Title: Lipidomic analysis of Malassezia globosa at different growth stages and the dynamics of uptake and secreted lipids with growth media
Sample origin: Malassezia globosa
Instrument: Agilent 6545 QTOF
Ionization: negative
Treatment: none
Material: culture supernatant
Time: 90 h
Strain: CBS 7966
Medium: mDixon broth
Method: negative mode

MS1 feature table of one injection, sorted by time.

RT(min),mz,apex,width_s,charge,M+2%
21.73,132.013,1.3e3,3,-,-
21.73,955.970,1.7e3,10,-,-
21.73,462.313,1.1e3,14,-,-
21.75,415.314,1.6e3,5,-,-
21.77,415.321,1.6e3,6,-,-
21.79,340.205,9.7e2,16,-,-
21.80,1644.349,2.0e3,5,1,-
21.80,1527.356,1.9e3,5,1,-
21.80,163.003,1.5e3,3,-,-
21.81,297.048,1.7e3,6,-,-
21.81,1641.351,1.6e3,5,1,-
21.81,104.001,1.2e3,3,-,-
21.81,156.014,1.2e3,13,-,-
21.81,824.632,1.0e3,16,-,-
21.82,1643.350,2.1e3,6,-,-
21.82,146.012,1.2e3,9,-,-
21.82,162.008,1.0e3,3,-,-
21.83,559.314,1.3e3,4,-,-
21.85,429.304,1.4e3,5,-,-
21.86,191.016,1.3e3,7,-,-
21.87,559.324,9.8e2,9,-,-
21.89,157.014,1.3e3,16,-,-
21.89,118.001,1.1e3,3,-,-
21.90,531.318,1.9e3,16,-,-
21.90,207.009,1.2e3,5,-,-
21.91,843.746,1.2e3,4,1,-
21.91,501.308,1.2e3,16,-,-
21.92,516.325,2.1e3,24,-,-
21.95,335.013,1.0e3,8,-,-
21.95,530.321,1.5e3,22,-,-
21.95,557.370,1.3e3,3,-,-
21.96,532.318,1.5e3,3,-,-
21.97,825.630,1.5e3,17,-,-
21.98,559.313,9.8e2,11,-,-
21.98,118.996,1.2e3,5,-,-
21.98,248.960,1.1e3,4,-,-
22.00,248.970,9.7e2,2,-,-
22.01,257.937,1.1e3,2,-,-
22.03,205.052,1.2e3,12,-,-
22.03,721.453,1.0e3,3,-,-
22.04,232.012,1.9e3,9,-,-
22.04,185.011,1.1e3,6,-,-
22.04,144.053,1.0e3,26,-,-
22.04,415.316,1.8e3,9,-,-
22.04,399.312,1.7e3,6,-,-
22.04,529.464,1.4e3,5,-,-
22.04,104.020,1.2e3,4,-,-
22.04,203.003,1.1e3,3,-,-
22.04,713.577,9.9e2,4,-,-
22.05,428.272,2.5e3,5,-,-
22.05,261.004,2.0e3,7,-,-
22.05,313.079,1.9e3,12,-,-
22.05,453.291,1.9e3,8,-,-
22.05,371.067,1.5e3,5,-,-
22.05,607.461,1.1e3,5,-,-
22.05,202.019,1.1e3,4,-,-
22.06,218.053,2.7e3,6,-,-
22.06,186.007,2.7e3,6,-,-
22.06,1528.355,2.0e3,5,1,-
22.06,191.001,1.9e3,3,-,-
22.06,509.318,1.8e3,6,-,-
22.06,104.997,1.3e3,2,-,-
22.06,414.311,1.2e3,6,-,-
22.06,399.294,1.1e3,3,-,-
22.06,260.007,1.1e3,7,-,-
22.06,114.005,9.7e2,15,-,-
22.06,187.003,2.7e3,13,-,-
22.06,275.056,1.7e3,7,1,-
22.06,274.059,1.3e3,8,-,-
22.06,1527.354,1.2e3,4,-,-
22.06,372.068,1.1e3,3,-,-
22.06,445.085,9.9e2,3,-,-
22.07,415.321,1.9e3,8,-,-
22.07,202.999,1.5e3,5,-,-
22.07,201.056,1.0e3,5,-,-
22.07,297.048,2.2e3,5,-,-
22.07,713.622,1.7e3,5,-,-
22.07,487.364,1.6e3,6,-,-
22.07,528.452,1.4e3,4,-,-
22.07,240.061,1.1e3,5,-,-
22.07,272.985,1.1e3,7,-,-
22.08,474.316,2.5e3,7,1,-
22.08,461.321,1.5e3,3,-,-
22.08,444.322,1.2e3,8,-,-
22.08,460.332,1.2e3,3,-,-
22.08,149.009,9.6e2,8,-,-
22.08,413.309,1.6e3,7,-,-
22.08,431.301,1.4e3,4,-,-
22.08,446.320,1.4e3,9,-,-
22.08,207.010,1.1e3,6,-,-
22.09,290.054,2.4e3,5,-,-
22.09,313.218,2.0e3,3,-,-
22.09,500.365,1.6e3,6,-,-
22.09,813.601,1.2e3,7,-,-
22.09,129.003,1.1e3,2,-,-
22.09,783.565,9.8e2,12,-,-
22.09,527.449,2.4e3,6,-,-
22.09,452.296,1.9e3,16,-,-
22.09,418.326,1.8e3,7,1,-
22.09,134.894,1.7e3,11,-,-
